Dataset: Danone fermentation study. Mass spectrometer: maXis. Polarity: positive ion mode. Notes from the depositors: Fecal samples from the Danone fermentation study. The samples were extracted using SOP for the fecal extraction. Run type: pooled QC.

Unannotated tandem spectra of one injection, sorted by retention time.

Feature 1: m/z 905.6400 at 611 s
| mz | INTENSITY |
| --- | --- |
| 903.123 | 100 |
| 902.110 | 82 |
| 902.612 | 78 |
| 901.601 | 73 |
| 885.122 | 36 |
| 337.103 | 32 |
| 885.629 | 22 |
| 879.121 | 21 |
| 903.596 | 19 |
| 903.628 | 18 |

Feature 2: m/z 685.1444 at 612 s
| mz | INTENSITY |
| --- | --- |
| 87.044 | 100 |
| 685.145 | 84 |
| 81.032 | 61 |
| 117.090 | 61 |
| 186.122 | 60 |
| 287.186 | 51 |
| 200.122 | 45 |
| 273.184 | 45 |
| 683.155 | 42 |
| 175.132 | 37 |

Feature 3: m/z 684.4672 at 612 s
| mz | INTENSITY |
| --- | --- |
| 117.091 | 100 |
| 684.469 | 96 |
| 267.176 | 78 |
| 366.139 | 73 |
| 365.133 | 67 |
| 87.045 | 58 |
| 337.103 | 51 |
| 273.187 | 50 |
| 81.033 | 49 |
| 186.123 | 49 |

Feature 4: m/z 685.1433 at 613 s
| mz | INTENSITY |
| --- | --- |
| 87.045 | 100 |
| 685.147 | 79 |
| 117.091 | 70 |
| 81.031 | 65 |
| 683.454 | 51 |
| 200.123 | 45 |
| 302.210 | 40 |
| 305.869 | 39 |
| 215.137 | 37 |
| 229.140 | 36 |

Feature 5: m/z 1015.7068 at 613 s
| mz | INTENSITY |
| --- | --- |
| 1015.701 | 100 |
| 87.042 | 39 |
| 117.090 | 34 |
| 995.184 | 33 |
| 994.659 | 25 |
| 995.676 | 24 |
| 823.542 | 16 |
| 1012.730 | 16 |
| 99.080 | 15 |
| 341.198 | 15 |

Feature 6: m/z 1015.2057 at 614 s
| mz | INTENSITY |
| --- | --- |
| 1015.219 | 100 |
| 995.188 | 71 |
| 87.043 | 69 |
| 994.682 | 49 |
| 1012.727 | 42 |
| 995.687 | 27 |
| 931.639 | 22 |
| 117.089 | 20 |
| 365.134 | 18 |
| 115.073 | 16 |

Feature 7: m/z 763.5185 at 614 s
| mz | INTENSITY |
| --- | --- |
| 101.070 | 100 |
| 102.074 | 10 |
| 760.547 | 6 |
| 761.889 | 5 |

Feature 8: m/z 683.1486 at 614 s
| mz | INTENSITY |
| --- | --- |
| 365.137 | 100 |
| 366.140 | 88 |
| 337.104 | 79 |
| 87.044 | 48 |
| 338.111 | 41 |
| 117.092 | 32 |
| 495.263 | 23 |
| 663.451 | 23 |
| 233.177 | 19 |
| 367.139 | 17 |

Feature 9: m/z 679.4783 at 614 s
| mz | INTENSITY |
| --- | --- |
| 365.136 | 100 |
| 337.104 | 46 |
| 366.140 | 25 |
| 677.408 | 15 |
| 338.110 | 11 |
| 495.271 | 5 |
| 87.043 | 5 |
| 551.326 | 5 |
| 663.451 | 5 |
| 631.405 | 4 |

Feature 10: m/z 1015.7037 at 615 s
| mz | INTENSITY |
| --- | --- |
| 1015.710 | 100 |
| 87.046 | 51 |
| 995.189 | 49 |
| 994.684 | 32 |
| 117.092 | 25 |
| 1013.228 | 19 |
| 1012.732 | 18 |
| 939.623 | 17 |
| 966.147 | 17 |
| 971.673 | 17 |

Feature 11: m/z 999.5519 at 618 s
| mz | INTENSITY |
| --- | --- |
| 337.105 | 100 |
| 685.436 | 19 |
| 338.107 | 16 |
| 686.445 | 6 |

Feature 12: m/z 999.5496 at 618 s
| mz | INTENSITY |
| --- | --- |
| 337.105 | 100 |
| 685.436 | 18 |
| 338.107 | 15 |
| 686.443 | 8 |

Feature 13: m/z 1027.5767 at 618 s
| mz | INTENSITY |
| --- | --- |
| 365.138 | 100 |
| 366.138 | 12 |
| 1025.648 | 10 |
| 686.440 | 6 |
| 685.439 | 6 |

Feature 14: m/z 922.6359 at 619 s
| mz | INTENSITY |
| --- | --- |
| 919.310 | 100 |
| 922.642 | 85 |
| 919.637 | 80 |
| 918.964 | 66 |
| 919.985 | 46 |
| 685.438 | 44 |
| 261.130 | 21 |
| 920.656 | 17 |
| 261.112 | 17 |
| 920.310 | 16 |

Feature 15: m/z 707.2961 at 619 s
| mz | INTENSITY |
| --- | --- |
| 365.136 | 100 |
| 366.136 | 27 |
| 705.482 | 17 |
| 704.474 | 13 |
| 704.968 | 7 |
| 367.151 | 6 |
| 704.145 | 5 |
| 338.117 | 5 |
| 705.120 | 4 |
| 687.140 | 4 |

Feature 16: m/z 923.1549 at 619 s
| mz | INTENSITY |
| --- | --- |
| 923.142 | 100 |
| 918.970 | 65 |
| 919.302 | 62 |
| 919.638 | 61 |
| 919.976 | 34 |
| 921.632 | 29 |
| 685.435 | 26 |
| 919.386 | 22 |
| 686.455 | 20 |
| 920.655 | 20 |

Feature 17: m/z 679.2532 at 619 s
| mz | INTENSITY |
| --- | --- |
| 365.137 | 100 |
| 337.104 | 54 |
| 366.137 | 21 |
| 663.455 | 19 |
| 677.410 | 18 |
| 495.267 | 10 |
| 338.109 | 9 |
| 551.333 | 7 |
| 664.468 | 7 |
| 383.141 | 6 |

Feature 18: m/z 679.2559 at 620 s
| mz | INTENSITY |
| --- | --- |
| 365.136 | 100 |
| 337.105 | 46 |
| 366.137 | 25 |
| 677.404 | 16 |
| 663.453 | 15 |
| 338.107 | 12 |
| 495.264 | 9 |
| 664.462 | 8 |
| 551.328 | 7 |
| 439.204 | 5 |

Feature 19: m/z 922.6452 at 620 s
| mz | INTENSITY |
| --- | --- |
| 922.642 | 100 |
| 918.965 | 60 |
| 919.652 | 57 |
| 919.307 | 56 |
| 919.981 | 48 |
| 920.176 | 24 |
| 337.101 | 20 |
| 157.123 | 17 |
| 920.315 | 16 |
| 261.107 | 14 |

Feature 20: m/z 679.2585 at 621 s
| mz | INTENSITY |
| --- | --- |
| 365.136 | 100 |
| 337.104 | 57 |
| 366.139 | 30 |
| 677.410 | 27 |
| 338.107 | 11 |
| 663.456 | 10 |
| 495.267 | 8 |
| 551.331 | 7 |
| 607.394 | 6 |
| 383.138 | 5 |

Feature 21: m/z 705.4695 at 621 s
| mz | INTENSITY |
| --- | --- |
| 365.136 | 100 |
| 705.480 | 26 |
| 366.133 | 20 |
| 81.032 | 8 |
| 365.079 | 7 |
| 215.143 | 6 |
| 337.104 | 5 |

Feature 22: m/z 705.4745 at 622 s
| mz | INTENSITY |
| --- | --- |
| 365.135 | 100 |
| 366.140 | 22 |
| 705.469 | 19 |
| 87.042 | 9 |
| 703.826 | 8 |
| 365.085 | 5 |
| 305.881 | 5 |
| 686.788 | 5 |
| 702.493 | 4 |
| 655.447 | 4 |

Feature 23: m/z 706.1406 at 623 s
| mz | INTENSITY |
| --- | --- |
| 365.137 | 100 |
| 706.145 | 30 |
| 366.139 | 20 |
| 704.156 | 8 |
| 704.471 | 6 |
| 87.043 | 6 |

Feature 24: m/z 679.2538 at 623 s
| mz | INTENSITY |
| --- | --- |
| 365.136 | 100 |
| 337.103 | 56 |
| 366.139 | 26 |
| 677.413 | 19 |
| 338.110 | 10 |
| 663.449 | 8 |
| 495.267 | 4 |

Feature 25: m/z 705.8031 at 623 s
| mz | INTENSITY |
| --- | --- |
| 365.135 | 100 |
| 705.806 | 49 |
| 366.141 | 17 |
| 704.153 | 10 |
| 87.043 | 8 |
| 200.121 | 6 |
| 117.093 | 5 |
| 703.809 | 5 |

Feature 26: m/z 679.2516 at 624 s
| mz | INTENSITY |
| --- | --- |
| 365.136 | 100 |
| 337.105 | 49 |
| 366.138 | 26 |
| 677.412 | 19 |
| 338.109 | 18 |
| 664.456 | 6 |
| 365.066 | 5 |
| 495.260 | 5 |
| 631.405 | 5 |

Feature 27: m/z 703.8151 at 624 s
| mz | INTENSITY |
| --- | --- |
| 365.136 | 100 |
| 366.140 | 16 |
| 700.482 | 10 |
| 703.811 | 9 |
| 81.033 | 8 |
| 87.046 | 8 |
| 117.092 | 7 |
| 699.975 | 7 |
| 702.222 | 7 |
| 699.481 | 6 |

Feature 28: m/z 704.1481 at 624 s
| mz | INTENSITY |
| --- | --- |
| 365.137 | 100 |
| 704.148 | 25 |
| 366.142 | 14 |
| 287.186 | 13 |
| 87.044 | 12 |
| 117.086 | 11 |
| 203.128 | 11 |
| 701.474 | 10 |
| 545.363 | 9 |
| 99.080 | 8 |

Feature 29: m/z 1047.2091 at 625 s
| mz | INTENSITY |
| --- | --- |
| 1047.209 | 100 |
| 1044.732 | 23 |
| 1044.225 | 18 |
| 1045.227 | 9 |
| 1045.691 | 7 |
| 366.127 | 5 |
| 81.033 | 4 |
| 1024.178 | 4 |
| 747.499 | 4 |
| 1042.411 | 3 |

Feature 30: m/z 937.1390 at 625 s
| mz | INTENSITY |
| --- | --- |
| 937.145 | 100 |
| 934.662 | 48 |
| 934.155 | 25 |
| 935.157 | 24 |
| 914.135 | 21 |
| 934.327 | 15 |
| 933.618 | 10 |
| 875.043 | 10 |
| 226.953 | 9 |
| 365.140 | 9 |

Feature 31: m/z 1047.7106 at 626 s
| mz | INTENSITY |
| --- | --- |
| 1047.717 | 100 |
| 1044.223 | 29 |
| 1045.239 | 25 |
| 1044.732 | 23 |
| 87.044 | 23 |
| 1023.713 | 10 |
| 337.115 | 7 |
| 1045.733 | 6 |
| 1045.895 | 6 |
| 961.155 | 6 |

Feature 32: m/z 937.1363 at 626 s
| mz | INTENSITY |
| --- | --- |
| 937.138 | 100 |
| 934.170 | 38 |
| 935.162 | 23 |
| 934.661 | 22 |
| 157.122 | 19 |
| 913.638 | 19 |
| 932.672 | 11 |
| 782.942 | 11 |
| 879.635 | 11 |
| 175.133 | 10 |

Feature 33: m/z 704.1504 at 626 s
| mz | INTENSITY |
| --- | --- |
| 365.134 | 100 |
| 704.153 | 35 |
| 87.044 | 24 |
| 702.516 | 12 |
| 229.143 | 11 |
| 690.464 | 10 |
| 366.142 | 9 |
| 175.134 | 8 |
| 337.104 | 8 |
| 701.401 | 8 |

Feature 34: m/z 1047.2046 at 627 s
| mz | INTENSITY |
| --- | --- |
| 1047.210 | 100 |
| 1044.229 | 21 |
| 1044.733 | 20 |
| 1045.237 | 13 |
| 87.043 | 10 |
| 1023.716 | 6 |
| 1024.208 | 5 |
| 1024.702 | 5 |
| 1043.288 | 3 |
| 175.133 | 3 |

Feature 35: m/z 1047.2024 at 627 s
| mz | INTENSITY |
| --- | --- |
| 1047.209 | 100 |
| 1044.735 | 31 |
| 1044.231 | 17 |
| 1045.230 | 13 |
| 87.044 | 12 |
| 1023.702 | 8 |
| 1024.708 | 4 |
| 200.122 | 4 |
| 1024.194 | 4 |
| 1044.664 | 4 |

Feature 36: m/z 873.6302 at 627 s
| mz | INTENSITY |
| --- | --- |
| 559.519 | 100 |
| 560.522 | 44 |
| 561.522 | 9 |
| 849.552 | 4 |
| 338.108 | 4 |

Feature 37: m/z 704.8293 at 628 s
| mz | INTENSITY |
| --- | --- |
| 365.137 | 100 |
| 87.044 | 31 |
| 366.142 | 16 |
| 117.092 | 12 |
| 200.123 | 11 |
| 81.031 | 10 |
| 215.144 | 10 |
| 229.144 | 7 |
| 88.044 | 6 |
| 429.277 | 6 |

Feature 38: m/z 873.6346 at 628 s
| mz | INTENSITY |
| --- | --- |
| 559.519 | 100 |
| 560.522 | 39 |
| 561.522 | 14 |
| 337.100 | 9 |
| 870.600 | 7 |
| 871.096 | 6 |
| 559.437 | 5 |

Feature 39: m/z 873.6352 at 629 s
| mz | INTENSITY |
| --- | --- |
| 559.518 | 100 |
| 560.518 | 47 |
| 337.107 | 11 |
| 561.520 | 7 |
| 850.588 | 7 |
| 559.440 | 6 |
| 871.107 | 6 |
| 87.047 | 6 |
| 870.617 | 5 |
| 203.125 | 5 |

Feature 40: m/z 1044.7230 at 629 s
| mz | INTENSITY |
| --- | --- |
| 1044.736 | 100 |
| 87.044 | 55 |
| 1042.241 | 38 |
| 1024.201 | 34 |
| 261.169 | 27 |
| 203.129 | 25 |
| 649.406 | 19 |
| 117.093 | 19 |
| 1023.726 | 14 |
| 337.108 | 13 |

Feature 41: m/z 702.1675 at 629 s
| mz | INTENSITY |
| --- | --- |
| 699.465 | 100 |
| 365.137 | 77 |
| 698.454 | 73 |
| 698.951 | 68 |
| 699.962 | 62 |
| 87.043 | 38 |
| 117.089 | 33 |
| 175.134 | 31 |
| 81.032 | 28 |
| 203.131 | 26 |

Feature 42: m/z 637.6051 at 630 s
| mz | INTENSITY |
| --- | --- |
| 101.071 | 100 |
| 337.105 | 9 |
| 81.032 | 5 |
| 282.277 | 5 |

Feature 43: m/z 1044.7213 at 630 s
| mz | INTENSITY |
| --- | --- |
| 1044.731 | 100 |
| 87.043 | 64 |
| 1042.257 | 35 |
| 1024.695 | 30 |
| 203.129 | 28 |
| 1024.193 | 21 |
| 1023.732 | 20 |
| 415.227 | 18 |
| 341.189 | 15 |
| 175.135 | 15 |

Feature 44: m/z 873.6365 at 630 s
| mz | INTENSITY |
| --- | --- |
| 559.518 | 100 |
| 560.516 | 22 |
| 337.103 | 7 |
| 561.526 | 7 |
| 850.583 | 6 |
| 870.612 | 5 |
| 870.103 | 5 |
| 871.512 | 4 |
| 475.288 | 4 |

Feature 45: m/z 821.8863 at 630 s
| mz | INTENSITY |
| --- | --- |
| 821.884 | 100 |
| 820.231 | 27 |
| 337.109 | 21 |
| 819.896 | 14 |
| 200.120 | 12 |
| 819.247 | 11 |
| 785.507 | 10 |
| 819.567 | 10 |
| 813.980 | 9 |
| 706.137 | 9 |

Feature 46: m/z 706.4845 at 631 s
| mz | INTENSITY |
| --- | --- |
| 706.483 | 100 |
| 365.136 | 66 |
| 704.491 | 22 |
| 703.812 | 21 |
| 366.140 | 18 |
| 704.155 | 18 |
| 87.044 | 10 |
| 704.824 | 9 |
| 305.871 | 6 |
| 175.133 | 5 |

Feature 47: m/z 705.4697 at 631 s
| mz | INTENSITY |
| --- | --- |
| 705.469 | 100 |
| 365.135 | 58 |
| 87.044 | 25 |
| 703.817 | 23 |
| 366.134 | 10 |
| 117.092 | 10 |
| 81.032 | 7 |
| 702.514 | 7 |
| 699.152 | 6 |
| 244.165 | 6 |

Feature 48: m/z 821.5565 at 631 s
| mz | INTENSITY |
| --- | --- |
| 821.557 | 100 |
| 819.906 | 39 |
| 819.587 | 25 |
| 337.107 | 20 |
| 818.582 | 19 |
| 685.442 | 16 |
| 802.875 | 16 |
| 87.044 | 16 |
| 816.491 | 14 |
| 787.066 | 14 |

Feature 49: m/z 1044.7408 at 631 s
| mz | INTENSITY |
| --- | --- |
| 1044.731 | 100 |
| 1024.200 | 47 |
| 1023.696 | 38 |
| 1042.760 | 23 |
| 203.125 | 23 |
| 87.044 | 22 |
| 1041.749 | 22 |
| 319.217 | 20 |
| 1025.195 | 18 |
| 763.047 | 15 |

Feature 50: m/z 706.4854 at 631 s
| mz | INTENSITY |
| --- | --- |
| 706.485 | 100 |
| 365.136 | 76 |
| 704.486 | 21 |
| 704.150 | 19 |
| 704.827 | 18 |
| 703.814 | 15 |
| 87.044 | 14 |
| 366.140 | 10 |
| 81.031 | 10 |
| 186.126 | 6 |

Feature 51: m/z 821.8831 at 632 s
| mz | INTENSITY |
| --- | --- |
| 821.886 | 100 |
| 820.245 | 66 |
| 87.045 | 35 |
| 818.264 | 24 |
| 819.569 | 24 |
| 337.103 | 21 |
| 818.925 | 20 |
| 819.643 | 20 |
| 818.610 | 19 |
| 819.904 | 19 |

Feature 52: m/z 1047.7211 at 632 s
| mz | INTENSITY |
| --- | --- |
| 1047.720 | 100 |
| 1044.723 | 20 |
| 1044.221 | 14 |
| 1045.236 | 13 |
| 1024.702 | 8 |
| 1045.725 | 8 |
| 87.044 | 7 |
| 1043.768 | 6 |
| 337.104 | 6 |
| 145.091 | 5 |

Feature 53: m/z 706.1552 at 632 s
| mz | INTENSITY |
| --- | --- |
| 706.147 | 100 |
| 365.135 | 63 |
| 704.148 | 17 |
| 704.482 | 15 |
| 366.135 | 13 |
| 703.819 | 12 |
| 117.089 | 9 |
| 215.147 | 7 |
| 186.122 | 7 |
| 175.134 | 6 |

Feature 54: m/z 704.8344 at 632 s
| mz | INTENSITY |
| --- | --- |
| 365.135 | 100 |
| 117.092 | 18 |
| 87.043 | 17 |
| 366.141 | 15 |
| 81.031 | 12 |
| 704.828 | 11 |
| 229.147 | 9 |
| 337.106 | 9 |
| 702.495 | 8 |
| 247.834 | 7 |

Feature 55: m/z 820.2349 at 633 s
| mz | INTENSITY |
| --- | --- |
| 820.237 | 100 |
| 818.559 | 48 |
| 817.074 | 36 |
| 816.057 | 35 |
| 337.104 | 34 |
| 203.129 | 22 |
| 816.571 | 22 |
| 818.650 | 21 |
| 644.459 | 21 |
| 87.040 | 18 |

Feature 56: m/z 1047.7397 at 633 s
| mz | INTENSITY |
| --- | --- |
| 1044.717 | 100 |
| 1044.228 | 89 |
| 1045.218 | 73 |
| 1046.224 | 44 |
| 1045.725 | 43 |
| 87.046 | 34 |
| 1024.223 | 25 |
| 203.128 | 22 |
| 186.123 | 22 |
| 1023.699 | 20 |

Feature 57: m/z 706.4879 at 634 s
| mz | INTENSITY |
| --- | --- |
| 706.484 | 100 |
| 365.136 | 60 |
| 704.485 | 15 |
| 366.143 | 13 |
| 704.154 | 12 |
| 704.982 | 8 |
| 704.829 | 8 |
| 337.106 | 6 |
| 703.819 | 5 |
| 175.132 | 4 |

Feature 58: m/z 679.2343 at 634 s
| mz | INTENSITY |
| --- | --- |
| 365.137 | 100 |
| 337.105 | 56 |
| 366.139 | 23 |
| 677.407 | 15 |
| 338.107 | 10 |

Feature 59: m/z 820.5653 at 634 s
| mz | INTENSITY |
| --- | --- |
| 820.565 | 100 |
| 817.203 | 32 |
| 816.549 | 30 |
| 365.134 | 28 |
| 817.071 | 28 |
| 87.043 | 27 |
| 818.255 | 27 |
| 720.403 | 24 |
| 226.954 | 23 |
| 738.701 | 23 |

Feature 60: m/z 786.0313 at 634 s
| mz | INTENSITY |
| --- | --- |
| 124.087 | 100 |
| 783.527 | 87 |
| 784.029 | 56 |
| 783.041 | 53 |
| 783.207 | 53 |
| 337.109 | 51 |
| 782.545 | 49 |
| 763.014 | 43 |
| 445.242 | 42 |
| 784.196 | 42 |

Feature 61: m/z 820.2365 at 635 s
| mz | INTENSITY |
| --- | --- |
| 820.235 | 100 |
| 816.560 | 69 |
| 818.578 | 61 |
| 817.064 | 38 |
| 87.044 | 33 |
| 816.074 | 27 |
| 337.110 | 25 |
| 818.276 | 21 |
| 817.236 | 20 |
| 818.514 | 19 |

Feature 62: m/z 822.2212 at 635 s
| mz | INTENSITY |
| --- | --- |
| 822.224 | 100 |
| 820.573 | 67 |
| 820.233 | 37 |
| 819.893 | 31 |
| 200.122 | 27 |
| 818.915 | 13 |
| 655.440 | 12 |
| 533.333 | 10 |
| 803.288 | 9 |
| 819.595 | 9 |

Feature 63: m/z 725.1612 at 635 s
| mz | INTENSITY |
| --- | --- |
| 685.439 | 100 |
| 686.441 | 35 |
| 706.153 | 15 |
| 687.448 | 14 |
| 686.385 | 8 |
| 707.048 | 7 |
| 707.152 | 7 |
| 337.106 | 7 |
| 258.164 | 7 |
| 723.252 | 7 |

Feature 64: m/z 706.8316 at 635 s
| mz | INTENSITY |
| --- | --- |
| 365.137 | 100 |
| 366.139 | 26 |
| 704.497 | 15 |
| 704.153 | 12 |
| 704.826 | 12 |
| 117.091 | 11 |
| 337.105 | 7 |
| 244.170 | 6 |
| 87.044 | 6 |
| 200.121 | 6 |

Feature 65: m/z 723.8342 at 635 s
| mz | INTENSITY |
| --- | --- |
| 685.440 | 100 |
| 686.435 | 38 |
| 723.840 | 13 |
| 87.044 | 13 |
| 337.105 | 11 |
| 706.137 | 10 |
| 721.489 | 10 |
| 607.407 | 9 |
| 721.526 | 9 |
| 525.854 | 8 |

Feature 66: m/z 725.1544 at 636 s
| mz | INTENSITY |
| --- | --- |
| 685.438 | 100 |
| 725.151 | 42 |
| 686.439 | 34 |
| 706.145 | 15 |
| 687.448 | 11 |
| 723.156 | 11 |
| 706.829 | 10 |
| 229.145 | 9 |
| 723.495 | 9 |
| 721.503 | 8 |

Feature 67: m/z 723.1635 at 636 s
| mz | INTENSITY |
| --- | --- |
| 685.439 | 100 |
| 87.044 | 55 |
| 686.444 | 47 |
| 721.512 | 38 |
| 200.119 | 28 |
| 438.292 | 16 |
| 723.156 | 14 |
| 719.961 | 13 |
| 337.112 | 13 |
| 255.151 | 13 |

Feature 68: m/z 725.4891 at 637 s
| mz | INTENSITY |
| --- | --- |
| 685.442 | 100 |
| 725.491 | 92 |
| 723.500 | 46 |
| 686.449 | 43 |
| 87.043 | 30 |
| 337.108 | 23 |
| 723.158 | 17 |
| 723.831 | 17 |
| 687.446 | 16 |
| 722.512 | 14 |

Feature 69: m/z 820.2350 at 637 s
| mz | INTENSITY |
| --- | --- |
| 818.577 | 100 |
| 820.239 | 89 |
| 816.064 | 70 |
| 816.563 | 61 |
| 337.102 | 40 |
| 779.043 | 32 |
| 806.875 | 32 |
| 785.520 | 31 |
| 816.694 | 29 |
| 817.071 | 29 |

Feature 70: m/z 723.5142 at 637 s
| mz | INTENSITY |
| --- | --- |
| 685.437 | 100 |
| 686.431 | 39 |
| 87.044 | 29 |
| 721.504 | 26 |
| 395.024 | 16 |
| 583.412 | 14 |
| 418.982 | 13 |
| 215.150 | 12 |
| 239.800 | 12 |
| 695.251 | 12 |

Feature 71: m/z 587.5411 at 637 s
| mz | INTENSITY |
| --- | --- |
| 587.550 | 100 |
| 585.519 | 6 |
| 242.295 | 6 |
| 547.023 | 5 |
| 371.016 | 5 |
| 331.220 | 5 |
| 167.180 | 4 |
| 230.978 | 4 |
| 353.053 | 4 |
| 543.347 | 4 |

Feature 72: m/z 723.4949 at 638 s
| mz | INTENSITY |
| --- | --- |
| 685.442 | 100 |
| 87.044 | 43 |
| 723.505 | 38 |
| 686.444 | 36 |
| 721.503 | 36 |
| 99.080 | 32 |
| 721.846 | 22 |
| 337.105 | 18 |
| 229.144 | 15 |
| 721.560 | 15 |

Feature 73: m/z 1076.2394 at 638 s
| mz | INTENSITY |
| --- | --- |
| 1076.233 | 100 |
| 1073.255 | 26 |
| 1073.753 | 19 |
| 1074.248 | 17 |
| 1046.699 | 9 |
| 1053.736 | 9 |
| 337.111 | 8 |
| 1052.718 | 7 |
| 1053.210 | 7 |
| 1069.723 | 7 |

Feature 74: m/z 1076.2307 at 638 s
| mz | INTENSITY |
| --- | --- |
| 1076.231 | 100 |
| 1073.253 | 25 |
| 1074.255 | 21 |
| 1073.750 | 15 |
| 1055.699 | 6 |
| 87.044 | 5 |
| 1073.163 | 5 |
| 170.098 | 5 |
| 224.147 | 4 |
| 1052.500 | 4 |

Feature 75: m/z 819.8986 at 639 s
| mz | INTENSITY |
| --- | --- |
| 816.574 | 100 |
| 87.043 | 92 |
| 818.077 | 77 |
| 258.163 | 56 |
| 817.023 | 53 |
| 713.471 | 48 |
| 229.140 | 43 |
| 815.549 | 43 |
| 779.093 | 42 |
| 806.873 | 42 |

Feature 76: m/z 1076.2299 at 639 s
| mz | INTENSITY |
| --- | --- |
| 1076.226 | 100 |
| 1073.236 | 21 |
| 1073.747 | 21 |
| 1074.255 | 13 |
| 87.042 | 10 |
| 1052.727 | 8 |
| 1047.728 | 7 |
| 1073.915 | 5 |
| 1071.772 | 4 |
| 337.106 | 4 |

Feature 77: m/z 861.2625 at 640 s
| mz | INTENSITY |
| --- | --- |
| 861.268 | 100 |
| 859.605 | 12 |
| 859.280 | 9 |
| 858.621 | 9 |
| 81.031 | 8 |
| 99.082 | 7 |
| 117.090 | 7 |
| 858.321 | 7 |
| 159.136 | 6 |
| 857.584 | 6 |

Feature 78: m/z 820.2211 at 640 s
| mz | INTENSITY |
| --- | --- |
| 816.556 | 100 |
| 87.044 | 52 |
| 685.424 | 43 |
| 99.079 | 36 |
| 818.252 | 35 |
| 816.058 | 31 |
| 817.071 | 31 |
| 818.613 | 29 |
| 200.124 | 25 |
| 203.133 | 22 |

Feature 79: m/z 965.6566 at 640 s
| mz | INTENSITY |
| --- | --- |
| 965.658 | 100 |
| 963.679 | 41 |
| 962.659 | 31 |
| 337.104 | 19 |
| 943.154 | 17 |
| 157.116 | 17 |
| 944.169 | 17 |
| 942.667 | 16 |
| 961.159 | 15 |
| 337.142 | 14 |

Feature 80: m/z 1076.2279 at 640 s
| mz | INTENSITY |
| --- | --- |
| 1076.228 | 100 |
| 1073.246 | 27 |
| 1073.753 | 25 |
| 1074.256 | 23 |
| 87.045 | 10 |
| 1052.724 | 5 |
| 1072.315 | 4 |
| 337.109 | 4 |
| 1053.234 | 4 |
| 1072.758 | 3 |

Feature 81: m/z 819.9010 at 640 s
| mz | INTENSITY |
| --- | --- |
| 819.905 | 100 |
| 816.039 | 99 |
| 816.568 | 77 |
| 87.043 | 34 |
| 287.193 | 33 |
| 806.549 | 29 |
| 818.251 | 29 |
| 817.209 | 29 |
| 200.122 | 28 |
| 739.770 | 28 |

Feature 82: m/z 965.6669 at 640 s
| mz | INTENSITY |
| --- | --- |
| 965.661 | 100 |
| 963.670 | 35 |
| 961.163 | 29 |
| 963.182 | 28 |
| 943.156 | 22 |
| 964.134 | 18 |
| 921.649 | 15 |
| 962.680 | 15 |
| 943.651 | 15 |
| 806.550 | 12 |

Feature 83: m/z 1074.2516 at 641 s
| mz | INTENSITY |
| --- | --- |
| 1074.250 | 100 |
| 87.044 | 85 |
| 203.127 | 49 |
| 226.950 | 36 |
| 1053.249 | 33 |
| 399.239 | 29 |
| 734.976 | 28 |
| 1052.719 | 25 |
| 261.178 | 23 |
| 592.363 | 23 |

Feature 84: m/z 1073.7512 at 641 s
| mz | INTENSITY |
| --- | --- |
| 1073.746 | 100 |
| 87.044 | 31 |
| 1054.223 | 26 |
| 1053.244 | 20 |
| 1071.280 | 20 |
| 101.094 | 18 |
| 261.177 | 17 |
| 706.489 | 16 |
| 989.127 | 16 |
| 1053.207 | 16 |

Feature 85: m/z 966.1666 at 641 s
| mz | INTENSITY |
| --- | --- |
| 966.161 | 100 |
| 963.685 | 26 |
| 964.167 | 23 |
| 963.159 | 16 |
| 961.670 | 12 |
| 962.166 | 12 |
| 99.078 | 10 |
| 942.647 | 10 |
| 337.110 | 9 |
| 962.649 | 9 |

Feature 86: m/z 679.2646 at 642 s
| mz | INTENSITY |
| --- | --- |
| 365.135 | 100 |
| 337.104 | 48 |
| 366.138 | 24 |
| 677.412 | 16 |
| 338.108 | 13 |

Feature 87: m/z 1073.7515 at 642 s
| mz | INTENSITY |
| --- | --- |
| 87.045 | 100 |
| 1073.744 | 45 |
| 1052.719 | 29 |
| 1071.268 | 25 |
| 1070.762 | 20 |
| 1054.742 | 19 |
| 472.328 | 18 |
| 101.095 | 17 |
| 1053.228 | 17 |
| 1072.083 | 17 |

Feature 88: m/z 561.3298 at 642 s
| mz | INTENSITY |
| --- | --- |
| 559.518 | 100 |
| 559.384 | 32 |
| 561.328 | 21 |
| 226.952 | 4 |
| 158.964 | 4 |

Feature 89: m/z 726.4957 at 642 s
| mz | INTENSITY |
| --- | --- |
| 724.816 | 100 |
| 685.437 | 17 |
| 726.497 | 16 |
| 723.160 | 13 |
| 723.832 | 10 |
| 723.496 | 9 |
| 686.448 | 8 |
| 724.177 | 8 |
| 724.501 | 7 |
| 724.994 | 6 |

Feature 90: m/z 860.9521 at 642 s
| mz | INTENSITY |
| --- | --- |
| 859.278 | 100 |
| 117.094 | 80 |
| 857.627 | 52 |
| 87.045 | 47 |
| 467.823 | 41 |
| 554.359 | 38 |
| 574.395 | 38 |
| 380.245 | 35 |
| 719.500 | 35 |
| 747.795 | 35 |

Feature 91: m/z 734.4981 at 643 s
| mz | INTENSITY |
| --- | --- |
| 689.447 | 100 |
| 734.499 | 95 |
| 690.452 | 80 |
| 226.953 | 59 |
| 731.500 | 46 |
| 730.515 | 45 |
| 87.042 | 44 |
| 698.451 | 38 |
| 294.954 | 37 |
| 731.009 | 37 |

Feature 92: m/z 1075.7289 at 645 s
| mz | INTENSITY |
| --- | --- |
| 1075.726 | 100 |
| 1073.746 | 28 |
| 1073.250 | 20 |
| 87.046 | 6 |
| 1073.158 | 5 |
| 1073.661 | 5 |
| 1052.723 | 4 |
| 939.632 | 4 |
| 115.062 | 4 |
| 359.198 | 3 |

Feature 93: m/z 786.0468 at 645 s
| mz | INTENSITY |
| --- | --- |
| 782.876 | 100 |
| 783.862 | 80 |
| 783.533 | 74 |
| 124.088 | 49 |
| 445.234 | 43 |
| 783.159 | 41 |
| 784.530 | 39 |
| 782.538 | 36 |
| 337.102 | 34 |
| 563.385 | 33 |

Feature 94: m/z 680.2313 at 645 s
| mz | INTENSITY |
| --- | --- |
| 365.137 | 100 |
| 337.105 | 44 |
| 366.139 | 19 |
| 677.409 | 17 |
| 338.108 | 9 |
| 678.403 | 6 |

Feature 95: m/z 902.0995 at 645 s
| mz | INTENSITY |
| --- | --- |
| 899.959 | 100 |
| 900.288 | 85 |
| 899.624 | 70 |
| 902.109 | 43 |
| 559.520 | 16 |
| 898.298 | 15 |
| 898.939 | 15 |
| 899.129 | 15 |
| 899.278 | 15 |
| 880.266 | 12 |

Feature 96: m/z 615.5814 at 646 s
| mz | INTENSITY |
| --- | --- |
| 615.587 | 100 |
| 611.890 | 13 |
| 612.907 | 11 |
| 613.424 | 9 |
| 612.425 | 9 |
| 613.338 | 8 |
| 573.363 | 6 |
| 611.928 | 6 |
| 337.104 | 5 |
| 87.039 | 5 |

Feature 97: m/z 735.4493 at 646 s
| mz | INTENSITY |
| --- | --- |
| 735.451 | 100 |
| 733.505 | 17 |
| 690.451 | 8 |
| 699.491 | 8 |
| 531.320 | 6 |
| 351.220 | 6 |
| 516.820 | 5 |
| 732.137 | 5 |
| 689.430 | 5 |
| 305.879 | 5 |

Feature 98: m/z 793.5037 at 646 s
| mz | INTENSITY |
| --- | --- |
| 793.492 | 100 |
| 791.523 | 18 |
| 747.477 | 15 |
| 789.542 | 12 |
| 789.887 | 11 |
| 468.005 | 10 |
| 791.607 | 9 |
| 337.098 | 9 |
| 727.975 | 8 |
| 510.257 | 8 |

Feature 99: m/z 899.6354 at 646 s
| mz | INTENSITY |
| --- | --- |
| 878.612 | 100 |
| 337.101 | 74 |
| 815.557 | 66 |
| 641.436 | 62 |
| 87.045 | 61 |
| 559.528 | 57 |
| 897.980 | 56 |
| 795.548 | 51 |
| 879.099 | 51 |
| 834.357 | 47 |

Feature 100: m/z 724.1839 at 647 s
| mz | INTENSITY |
| --- | --- |
| 685.438 | 100 |
| 87.044 | 52 |
| 686.441 | 38 |
| 724.184 | 26 |
| 721.511 | 22 |
| 267.166 | 19 |
| 287.185 | 19 |
| 722.181 | 18 |
| 117.090 | 16 |
| 229.146 | 14 |

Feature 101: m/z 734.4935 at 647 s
| mz | INTENSITY |
| --- | --- |
| 734.490 | 100 |
| 689.438 | 96 |
| 731.505 | 65 |
| 732.531 | 56 |
| 732.857 | 45 |
| 87.035 | 35 |
| 184.115 | 33 |
| 337.100 | 33 |
| 316.207 | 31 |
| 429.238 | 31 |

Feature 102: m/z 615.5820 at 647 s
| mz | INTENSITY |
| --- | --- |
| 615.585 | 100 |
| 612.411 | 9 |
| 613.342 | 5 |
| 337.106 | 5 |
| 612.911 | 4 |
| 87.045 | 4 |
| 611.886 | 4 |
| 613.424 | 2 |
| 446.987 | 2 |
| 330.785 | 2 |

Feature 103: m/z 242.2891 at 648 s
| mz | INTENSITY |
| --- | --- |
| 85.102 | 100 |
| 111.989 | 70 |
| 172.977 | 70 |
| 161.969 | 42 |

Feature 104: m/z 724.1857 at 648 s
| mz | INTENSITY |
| --- | --- |
| 685.438 | 100 |
| 117.093 | 33 |
| 686.433 | 29 |
| 175.135 | 27 |
| 721.494 | 26 |
| 724.178 | 23 |
| 87.044 | 20 |
| 722.610 | 16 |
| 157.120 | 15 |
| 365.135 | 15 |

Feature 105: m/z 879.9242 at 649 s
| mz | INTENSITY |
| --- | --- |
| 879.924 | 100 |
| 878.282 | 15 |
| 877.627 | 13 |
| 877.108 | 13 |
| 844.058 | 12 |
| 140.073 | 11 |
| 203.129 | 11 |
| 861.281 | 11 |
| 756.849 | 10 |
| 829.581 | 10 |

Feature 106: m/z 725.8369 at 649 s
| mz | INTENSITY |
| --- | --- |
| 725.834 | 100 |
| 686.438 | 18 |
| 685.431 | 17 |
| 723.501 | 15 |
| 723.837 | 11 |
| 724.161 | 9 |
| 724.240 | 8 |
| 233.174 | 6 |
| 117.090 | 6 |
| 687.436 | 5 |

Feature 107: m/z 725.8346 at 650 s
| mz | INTENSITY |
| --- | --- |
| 725.831 | 100 |
| 685.438 | 22 |
| 724.188 | 13 |
| 723.498 | 10 |
| 723.162 | 10 |
| 686.443 | 9 |
| 724.257 | 8 |
| 87.043 | 7 |
| 175.133 | 7 |
| 117.090 | 6 |

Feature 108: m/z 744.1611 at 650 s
| mz | INTENSITY |
| --- | --- |
| 744.169 | 100 |
| 725.487 | 53 |
| 87.044 | 39 |
| 337.108 | 39 |
| 725.821 | 38 |
| 724.807 | 28 |
| 81.031 | 27 |
| 316.202 | 27 |
| 726.166 | 27 |
| 741.995 | 24 |

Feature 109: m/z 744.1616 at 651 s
| mz | INTENSITY |
| --- | --- |
| 744.159 | 100 |
| 742.504 | 43 |
| 365.138 | 28 |
| 87.044 | 25 |
| 337.103 | 24 |
| 724.234 | 22 |
| 725.496 | 21 |
| 724.827 | 18 |
| 117.092 | 18 |
| 229.154 | 15 |

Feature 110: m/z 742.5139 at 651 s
| mz | INTENSITY |
| --- | --- |
| 365.142 | 100 |
| 738.758 | 98 |
| 337.100 | 74 |
| 740.506 | 72 |
| 430.915 | 70 |
| 742.505 | 69 |
| 611.406 | 63 |
| 226.952 | 59 |
| 258.172 | 53 |
| 203.125 | 51 |

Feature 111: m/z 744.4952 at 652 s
| mz | INTENSITY |
| --- | --- |
| 744.501 | 100 |
| 742.512 | 54 |
| 87.042 | 34 |
| 742.849 | 32 |
| 725.834 | 28 |
| 337.108 | 25 |
| 726.525 | 18 |
| 226.953 | 18 |
| 258.164 | 18 |
| 719.843 | 18 |

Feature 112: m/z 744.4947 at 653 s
| mz | INTENSITY |
| --- | --- |
| 744.502 | 100 |
| 742.846 | 42 |
| 742.514 | 34 |
| 87.044 | 25 |
| 337.105 | 16 |
| 365.132 | 13 |
| 741.496 | 12 |
| 725.497 | 12 |
| 81.030 | 9 |
| 741.992 | 9 |

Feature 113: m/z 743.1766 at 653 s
| mz | INTENSITY |
| --- | --- |
| 743.178 | 100 |
| 226.952 | 95 |
| 365.144 | 85 |
| 337.106 | 76 |
| 726.169 | 73 |
| 88.047 | 62 |
| 87.040 | 61 |
| 739.770 | 60 |
| 741.542 | 53 |
| 452.298 | 51 |

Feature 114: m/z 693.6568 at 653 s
| mz | INTENSITY |
| --- | --- |
| 691.461 | 100 |
| 101.071 | 71 |
| 690.435 | 20 |
| 690.470 | 18 |
| 87.042 | 16 |
| 690.973 | 16 |
| 226.953 | 15 |
| 594.593 | 11 |
| 429.001 | 10 |
| 691.522 | 10 |

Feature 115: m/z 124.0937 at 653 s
| mz | INTENSITY |
| --- | --- |
| 124.087 | 100 |
| 123.092 | 16 |
| 123.964 | 10 |
| 124.038 | 3 |
| 124.062 | 2 |
| 123.053 | 1 |
| 124.018 | 1 |

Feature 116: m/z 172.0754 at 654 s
| mz | INTENSITY |
| --- | --- |
| 130.062 | 100 |
| 172.075 | 10 |
| 129.144 | 9 |
| 128.140 | 5 |

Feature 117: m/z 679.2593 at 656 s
| mz | INTENSITY |
| --- | --- |
| 365.137 | 100 |
| 337.106 | 51 |
| 366.140 | 20 |
| 677.411 | 17 |
| 338.108 | 10 |
| 226.947 | 5 |
| 675.948 | 4 |

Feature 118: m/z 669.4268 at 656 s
| mz | INTENSITY |
| --- | --- |
| 667.448 | 100 |
| 666.780 | 70 |
| 667.110 | 55 |
| 666.954 | 43 |
| 226.117 | 42 |
| 87.045 | 35 |
| 226.956 | 34 |
| 362.930 | 33 |
| 337.106 | 30 |
| 158.967 | 30 |
